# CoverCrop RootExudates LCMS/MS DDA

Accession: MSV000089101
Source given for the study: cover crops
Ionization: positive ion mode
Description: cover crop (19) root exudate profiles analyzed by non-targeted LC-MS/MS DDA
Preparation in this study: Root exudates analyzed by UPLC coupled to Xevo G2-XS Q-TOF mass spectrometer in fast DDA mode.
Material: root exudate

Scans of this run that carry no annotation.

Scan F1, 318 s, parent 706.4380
strong (>30%): 103.078 215.148 235.132 263.031 286.076 301.192 325.185 425.206 436.257 476.097 514.832 518.186 529.349 531.584 608.135 608.380 621.372 641.936 645.951 662.327 666.145 672.329 672.443 676.996 698.483
medium (5-30%): 181.059 323.134 370.708

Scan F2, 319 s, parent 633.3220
strong (>30%): 89.060 133.085 133.099 240.149 270.154 348.182 480.741 481.244 505.159 510.197 523.978 524.918 551.289 561.268 592.110 611.424 611.928 612.417 627.528
medium (5-30%): 177.111 191.085 411.730 435.178 524.388 535.353 545.747 610.860 611.909

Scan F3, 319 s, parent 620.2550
strong (>30%): 138.089 138.097 166.091 311.138 437.211 561.198 561.218
medium (5-30%): 89.065 104.105 133.085 143.110 177.108 261.131 265.110 266.118 273.083 282.125 292.119 292.142 372.081 438.219 447.123 467.187 521.379 522.713 541.382 577.393 602.273

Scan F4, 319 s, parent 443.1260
strong (>30%): 229.069
medium (5-30%): 114.094 215.091 230.075 269.099
weak (<5%): 100.084 116.110 157.043 157.051 157.062 159.128 171.065 179.028 180.045 192.155 192.169 193.048 207.068 209.171 220.112 221.131 237.073 256.189 297.254 314.157 334.246 357.310 425.324

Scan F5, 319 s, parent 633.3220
strong (>30%): 89.058 103.040 133.083 480.269 541.801 611.419 611.916 615.046 628.576
medium (5-30%): 81.073 133.089 157.052 160.130 191.110 257.136 297.157 339.114 369.217 381.251 449.809 471.210 520.223 564.868 590.352 603.343 612.405 614.825 629.390

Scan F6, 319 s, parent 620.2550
strong (>30%): 133.083 138.089 274.119 311.138 437.215 561.213 620.261
medium (5-30%): 99.049 110.098 112.119 141.097 166.086 177.116 273.091 275.134 282.111 292.136 328.166 346.110 381.143 410.180 515.109 561.181 562.204 573.093 576.417 602.269 603.271

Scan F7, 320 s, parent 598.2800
strong (>30%): 184.075
medium (5-30%): 577.919 582.249
weak (<5%): 112.115 116.105 125.007 147.041 153.056 207.061 245.109 245.203 271.117 273.136 315.118 319.146 359.221 401.094 453.742 469.739 470.049 471.353 484.201 500.100 561.362 573.109 581.395 587.277 589.392

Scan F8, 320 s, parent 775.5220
strong (>30%): 775.531
weak (<5%): 136.086 142.091 338.109 342.221 363.124 378.182 467.237 497.241 527.681 547.971 554.248 554.335 572.889 602.307 618.117 631.274 647.001 667.830 672.253 678.269 681.005 712.354 723.025 757.249 759.301 766.457 767.998

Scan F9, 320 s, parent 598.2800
strong (>30%): 184.068 184.077
medium (5-30%): 74.065 107.090 112.109 114.094 209.169 228.156 241.177 246.139 373.118 396.334 408.304 424.319 444.178 469.252 469.322 494.678 526.846 541.348 541.370 541.862 555.404 562.311 580.254 580.300 581.306 598.273

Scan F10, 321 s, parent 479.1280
strong (>30%): 207.066 265.107
medium (5-30%): 149.023 179.032 215.052 247.057 266.113 273.096 375.107 421.110
weak (<5%): 157.047 189.056 208.067 248.053 255.084 266.101 287.090 305.101 363.141 376.111 389.164 422.108 450.235

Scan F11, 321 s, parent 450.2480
strong (>30%): 73.028 89.055 89.063 100.108 102.073 113.026 114.090 114.100 133.086 191.150 196.169 196.180 212.167 238.163 320.192 337.265 344.278 350.073 386.213 396.296 414.236
medium (5-30%): 102.066 134.092 137.103 195.156 225.159 233.038 326.288

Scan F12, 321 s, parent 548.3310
strong (>30%): 111.060 114.095 120.085 182.160 190.073 219.105 236.206 245.098 248.173 265.116 286.203 318.668 323.268 330.210 351.149 385.203 394.297 408.176 419.252 423.103 441.281 449.222 453.274 467.056 482.811 484.338 484.825 531.287

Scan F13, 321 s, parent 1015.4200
strong (>30%): 707.289 853.347 854.375
medium (5-30%): 235.110 315.102 315.128 428.209 473.211 478.201 620.913 664.265 679.285 708.299 790.670 793.306 823.426 835.336 836.345 851.417 853.383 854.337 869.328 870.344 889.918 957.783 974.158 979.425 1002.756

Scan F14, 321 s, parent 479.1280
strong (>30%): 149.023 207.065 265.106
medium (5-30%): 149.031 179.032 215.053 247.059 255.082 266.108 273.098 287.085 305.094 375.107 421.111
weak (<5%): 112.114 157.052 161.056 208.067 208.083 229.053 266.120 287.100 288.099 305.111 363.136 376.111 376.130 422.116

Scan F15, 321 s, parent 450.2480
strong (>30%): 88.083 100.121 104.073 105.070 112.110 114.088 114.095 118.069 133.089 174.008 182.153 196.175 203.183 209.086 210.154 233.048 236.167 249.119 270.096 287.105 288.105 297.146 305.097 333.225 336.287 346.173 393.160 432.292

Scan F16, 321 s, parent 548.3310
strong (>30%): 84.084 85.038 111.088 112.114 216.122 246.037 252.128 265.120 265.150 309.140 346.102 346.138 374.153 378.270 379.282 380.299 382.310 400.215 419.252 432.222 435.338 467.063 472.742 490.155 508.174 530.273 531.189 539.654

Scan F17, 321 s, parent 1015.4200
strong (>30%): 707.298 853.355 854.375
medium (5-30%): 228.093 315.104 501.133 530.591 533.009 546.281 598.375 616.262 638.681 663.254 668.188 708.276 833.190 833.981 869.335 869.389 870.321 877.232 904.238 912.564 936.372 971.742 983.100 995.939 1007.487

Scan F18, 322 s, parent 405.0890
strong (>30%): 247.060 265.107
medium (5-30%): 101.025 126.128 137.025 149.019 149.031 151.079 159.066 159.073 171.011 207.064 207.077 210.148 240.139 248.057 266.111 273.142 289.113 290.163 297.989 304.189 305.166 324.149 344.694 395.713 402.286
weak (<5%): 181.102

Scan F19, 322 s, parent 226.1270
strong (>30%): 196.112 210.126 211.137
medium (5-30%): 105.030 134.095 142.086 151.057 170.097 171.107 184.116 196.121 197.118
weak (<5%): 84.966 95.087 105.001 120.084 125.097 135.128 141.083 159.052 168.069 183.081 183.099 185.135 210.146 212.144 224.140 224.150

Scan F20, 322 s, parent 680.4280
strong (>30%): 133.086 177.113 663.417 664.419
medium (5-30%): 89.061 143.106 173.119 178.112 187.140 221.132 221.141 221.153 239.150 293.206 309.221 337.218 385.962 479.230 581.311 601.377 626.421 639.987 645.397 663.287 663.526 664.397 672.973
weak (<5%): 231.145

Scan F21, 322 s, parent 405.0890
strong (>30%): 149.023 159.066 247.054 247.066 265.107
medium (5-30%): 101.020 101.030 112.122 114.095 149.033 171.005 172.007 189.020 207.058 207.068 225.079 245.158 248.070 263.099 275.085 276.729 277.144 287.092 305.107 306.112 331.173 365.150 388.243

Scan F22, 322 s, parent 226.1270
strong (>30%): 196.113 210.130 211.137
medium (5-30%): 106.080 170.105 182.096 183.103 185.121 196.122 197.118 198.127 199.134 209.129 210.117 212.136
weak (<5%): 122.101 134.063 145.073 156.084 180.972 184.114 197.126 212.121

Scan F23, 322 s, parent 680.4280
strong (>30%): 89.060 133.083 133.092 177.112 663.410 663.434 664.419
medium (5-30%): 87.043 90.062 109.070 175.091 178.117 184.101 187.137 221.138 221.147 265.172 266.168 275.190 283.179 327.198 327.214 371.231 469.301 622.514 642.392 658.438 676.112

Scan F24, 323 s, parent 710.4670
strong (>30%): 196.175 265.082 333.753 345.083 381.181 413.352 468.320 535.575 564.878 571.657 573.907 604.376 612.162 648.458 653.480 656.684 670.460 689.462 692.379 701.458
medium (5-30%): 199.027 210.160 403.182 508.984 526.880 611.860 679.294 690.427

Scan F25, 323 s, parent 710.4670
strong (>30%): 149.064 190.157 219.183 241.162 260.096 316.128 322.132 355.204 386.139 416.684 451.107 529.909 538.131 562.574 567.342 567.370 578.210 613.416 622.106 668.942 669.441 677.869 690.337 692.193 692.333 693.379 697.069 703.016

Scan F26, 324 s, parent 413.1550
strong (>30%): 135.089 149.074 167.083 261.202
medium (5-30%): 100.076 100.114 106.062 116.108 136.043 175.055 185.070 210.156 253.083 274.187 281.105 287.120 296.238 298.152 304.169 310.140 313.203 332.158 341.656 350.167 353.169 382.347 395.214 396.185

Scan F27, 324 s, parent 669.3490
strong (>30%): 126.132 185.091 238.151 279.127 309.149 358.128 362.243 392.234 409.226 427.126 431.756 449.299 471.179 491.156 522.196 526.400 560.304 574.423 589.011 593.343 594.274 599.230 613.280 614.474 625.441 626.272 638.735 648.264

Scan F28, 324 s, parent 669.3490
strong (>30%): 114.087 231.027 244.109 340.263 387.064 395.278 401.174 438.293 450.975 495.669 516.192 517.242 522.241 530.341 537.801 547.693 553.122 595.228 597.923 611.428 621.631 633.245 648.771
medium (5-30%): 328.118 336.214 409.742 523.370 556.243

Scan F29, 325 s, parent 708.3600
strong (>30%): 104.113 133.084 191.106 196.112 243.127 247.104 310.111 339.209 347.277 363.248 390.182 396.205 399.221 406.180 412.179 424.190 464.317 466.231 512.603 529.374 534.199 579.402 587.177 665.351 687.404 687.429 691.431 700.437

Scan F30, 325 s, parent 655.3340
strong (>30%): 89.058 136.077 147.050 193.157 211.035 222.141 261.048 327.145 341.256 414.324 497.342 524.390 527.256 528.423 554.039 557.080 572.362 595.313 597.933 617.422 619.431 637.331 637.355 637.493 638.329 638.406 639.464 649.805

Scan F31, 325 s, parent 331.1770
strong (>30%): 96.085 109.096 114.094 214.059 233.127 270.060 315.054
medium (5-30%): 98.099 116.034 121.077 124.079 125.094 133.102 150.091 151.108 170.077 171.114 189.127 196.090 227.128 232.973 242.185 250.098 273.203 291.157 314.136 314.251 315.141

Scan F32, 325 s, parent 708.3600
strong (>30%): 89.065 114.092 207.080 219.137 221.072 221.140 309.186 338.151 363.149 365.232 380.233 424.255 445.327 466.232 479.184 513.823 529.107 579.209 663.285 663.964 664.371 678.961 682.791 690.433 691.340 692.310 698.985 703.464

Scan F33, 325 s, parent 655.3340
strong (>30%): 133.091 171.892 192.106 208.067 257.102 267.095 342.205 357.130 373.683 511.399 567.916 595.745 597.922 611.236
medium (5-30%): 265.117 373.072 375.129 382.333 391.193 396.338 428.387 442.232 507.359 524.398 621.203 637.428

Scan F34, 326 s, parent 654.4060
strong (>30%): 510.403 597.434 597.919 636.476 637.467 638.469
medium (5-30%): 100.115 210.148 228.162 269.147 274.126 313.163 339.278 340.249 340.293 355.281 396.307 397.305 410.314 442.749 455.812 473.183 527.413 527.433 537.213 549.684 568.108 597.403

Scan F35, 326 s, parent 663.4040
strong (>30%): 89.061 133.086 143.106
medium (5-30%): 87.052 89.072 90.071 99.079 117.057 117.096 177.114 187.135 231.176 239.148 245.181 275.195 305.115 337.236 338.184 423.323 473.236 485.241 502.255 513.166 541.344 550.795 559.163 646.333 651.561

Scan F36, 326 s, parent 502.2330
strong (>30%): 100.076 114.091 114.099 121.070 137.051 149.030 196.145 207.064 228.177 265.101 265.111 266.125 282.113 290.716 302.229 347.111 376.144 381.818 386.769 403.098 403.116 411.216 426.094 431.067 436.202 462.199 466.295 485.252

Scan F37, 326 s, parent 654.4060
strong (>30%): 228.157 410.293 510.398 524.378 578.768 636.464 636.480 637.445 637.471
medium (5-30%): 99.047 120.082 207.070 207.131 245.195 274.151 341.239 358.276 392.297 420.142 493.239 551.217 552.216 589.077 597.411 609.445 610.458 618.488 624.443

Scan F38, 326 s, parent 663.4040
strong (>30%): 89.059 133.086
medium (5-30%): 116.974 143.112 161.128 177.111 177.122 195.070 206.127 231.160 236.160 241.037 270.067 283.176 334.157 347.138 357.194 380.194 381.253 473.142 503.261 534.337 535.393 557.166 604.404 618.224 647.661 655.473

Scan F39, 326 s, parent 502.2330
strong (>30%): 96.082 112.118 114.092 127.124 130.087 138.065 139.089 149.022 206.084 207.065 208.163 213.193 214.150 220.178 227.177 265.129 276.737 287.182 302.136 384.232 387.742 402.997 414.239 415.165 431.148 474.205 481.259 486.217

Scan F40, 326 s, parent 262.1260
strong (>30%): 91.056 95.081 121.069 121.098 122.059 126.978 127.049 129.069 130.056 136.045 145.034 146.106 147.120 149.031 152.053 160.090 168.092 172.076 173.143 180.083 183.127 184.076 186.149 191.078 194.974 232.092 244.178 245.147

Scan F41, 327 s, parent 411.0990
strong (>30%): 157.050 237.073
medium (5-30%): 87.043 112.112 114.094 115.095 129.054 197.039 197.048 207.062 215.094 233.112 238.082 259.165 267.164 268.224 377.262
weak (<5%): 100.112 158.049 196.176 241.077 251.121 263.219 281.126 298.010 322.247 330.098 394.249

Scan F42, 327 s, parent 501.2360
strong (>30%): 114.091 121.025 196.174 243.114 248.132 265.102 265.119 346.020 403.108 445.181 463.897 472.254 472.277
medium (5-30%): 100.072 104.076 112.113 119.006 135.108 172.050 206.164 305.105 380.238 398.243 403.093 403.203 423.834 443.224 473.252

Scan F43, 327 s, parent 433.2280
strong (>30%): 433.233
medium (5-30%): 95.091 114.092 149.030 196.171 207.071 208.181 210.150 229.074 265.112 392.149 415.303
weak (<5%): 148.123 153.091 182.160 191.014 196.183 209.161 214.078 222.150 265.104 289.842 293.170 351.302 371.095 381.197 388.119 388.179

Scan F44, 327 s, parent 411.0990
strong (>30%): 197.040 237.074
medium (5-30%): 88.051 104.112 111.045 114.092 149.023 149.144 157.056 197.052 213.224 215.088 215.099 238.080 293.150 393.183 394.187
weak (<5%): 87.009 87.048 107.054 137.057 207.066 282.167 311.134 313.071 323.218 329.161 363.790

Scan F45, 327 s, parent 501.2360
strong (>30%): 98.075 114.091 127.108 147.089 160.083 168.124 207.070 209.168 229.045 229.112 281.140 293.220 297.909 341.159 361.037 458.215 472.263
medium (5-30%): 112.124 114.099 229.059 289.129 331.162 337.210 372.247 403.105 439.144 443.163 452.138

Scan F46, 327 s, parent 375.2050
strong (>30%): 100.118 111.049 114.090 149.021 155.135 160.109 220.837 248.169 265.120 293.096 317.102 333.223 335.138 343.086
medium (5-30%): 60.041 112.116 125.100 182.155 187.105 190.123 196.176 229.127 275.152 292.197 293.161 307.046 329.221 335.152

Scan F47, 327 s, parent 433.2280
strong (>30%): 265.110
medium (5-30%): 100.075 114.089 114.098 146.060 151.108 155.128 157.145 163.113 186.143 196.135 207.068 210.076 212.163 229.075 233.127 236.991 282.197 289.000 300.267 326.281 362.187 370.185 389.826 390.948 392.227 416.123 427.089

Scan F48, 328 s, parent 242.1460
strong (>30%): 86.096 86.102 111.079 112.076 196.169
medium (5-30%): 69.070 69.079 83.089 84.080 87.100 93.077 111.089 113.082 132.090 134.098 139.077 140.075 154.123 160.121 161.111 179.144 186.130 224.169 227.175 242.148
weak (<5%): 70.059 150.030 213.103

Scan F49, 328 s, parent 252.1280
strong (>30%): 81.070 85.064 95.017 95.092 98.069 105.073 109.065 123.081 125.060 127.059 129.074 133.067 133.112 137.094 138.089 141.078 151.136 165.018 175.109 177.115 185.000 186.115 206.103 209.121 212.049 222.127 236.144 237.087

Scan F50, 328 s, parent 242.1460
strong (>30%): 86.097 112.077 196.171
medium (5-30%): 69.069 84.082 93.075 111.078 111.087 139.080 160.107 172.109 173.102 197.167 197.177 212.112 224.161 224.171 225.167
weak (<5%): 87.104 91.054 139.071 145.092 154.124 161.101 172.119 184.116 213.111 214.126

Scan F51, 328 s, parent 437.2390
strong (>30%): 254.212
medium (5-30%): 255.216
weak (<5%): 112.079 112.108 112.118 114.092 149.025 179.142 189.050 206.087 207.062 207.072 210.154 229.062 236.195 263.139 289.154 319.080 322.178 326.258 343.309 365.202 378.230 390.199
